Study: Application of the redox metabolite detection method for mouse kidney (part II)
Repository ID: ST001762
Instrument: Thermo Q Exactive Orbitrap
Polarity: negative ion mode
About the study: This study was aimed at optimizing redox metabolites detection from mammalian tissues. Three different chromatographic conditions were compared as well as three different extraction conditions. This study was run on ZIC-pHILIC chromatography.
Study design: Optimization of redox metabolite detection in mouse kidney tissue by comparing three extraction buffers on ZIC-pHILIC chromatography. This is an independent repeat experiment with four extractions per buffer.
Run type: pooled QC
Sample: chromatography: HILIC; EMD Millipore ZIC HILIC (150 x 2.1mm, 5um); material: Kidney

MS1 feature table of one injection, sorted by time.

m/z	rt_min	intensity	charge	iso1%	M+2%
87.009	4.13	2.6e5	-	-	-
188.093	4.13	2.0e5	-	-	-
604.001	4.15	7.2e4	-	-	-
196.984	4.16	1.8e5	-	-	-
472.942	4.16	1.3e5	-	-	-
250.144	4.16	1.2e5	-	-	-
258.027	4.16	7.0e4	-	-	-
175.010	4.18	1.4e5	-	-	-
372.957	4.18	1.1e5	-	-	-
241.217	4.20	4.2e5	1	17	-
135.051	4.20	2.1e5	-	-	-
154.087	4.20	1.9e5	-	-	-
205.160	4.20	1.7e5	-	-	-
158.127	4.20	1.5e5	-	-	-
343.967	4.20	1.5e5	-	-	-
506.948	4.20	1.4e5	-	-	-
254.220	4.20	1.4e5	-	-	-
239.140	4.20	1.4e5	-	-	-
382.965	4.20	1.1e5	-	-	-
127.076	4.20	1.1e5	-	-	-
118.041	4.20	8.9e4	-	-	-
282.252	4.23	2.7e5	-	-	-
129.056	4.23	2.2e5	-	-	-
273.001	4.23	1.7e5	-	-	-
72.993	4.23	1.4e5	-	-	-
288.071	4.23	1.4e5	-	-	-
101.024	4.23	1.3e5	-	-	-
147.030	4.23	1.1e5	-	-	-
224.083	4.23	1.1e5	-	-	-
494.890	4.23	1.0e5	-	-	-
483.897	4.23	9.4e4	-	-	-
381.982	4.23	8.8e4	-	-	-
221.154	4.23	5.2e4	-	-	-
584.977	4.25	3.5e5	1	40	-
576.917	4.25	4.8e4	-	-	-
185.112	4.25	4.0e5	-	-	-
130.051	4.25	2.4e5	-	-	-
88.004	4.25	1.7e5	-	-	-
132.929	4.25	1.2e5	-	-	-
259.018	4.25	9.0e4	-	-	-
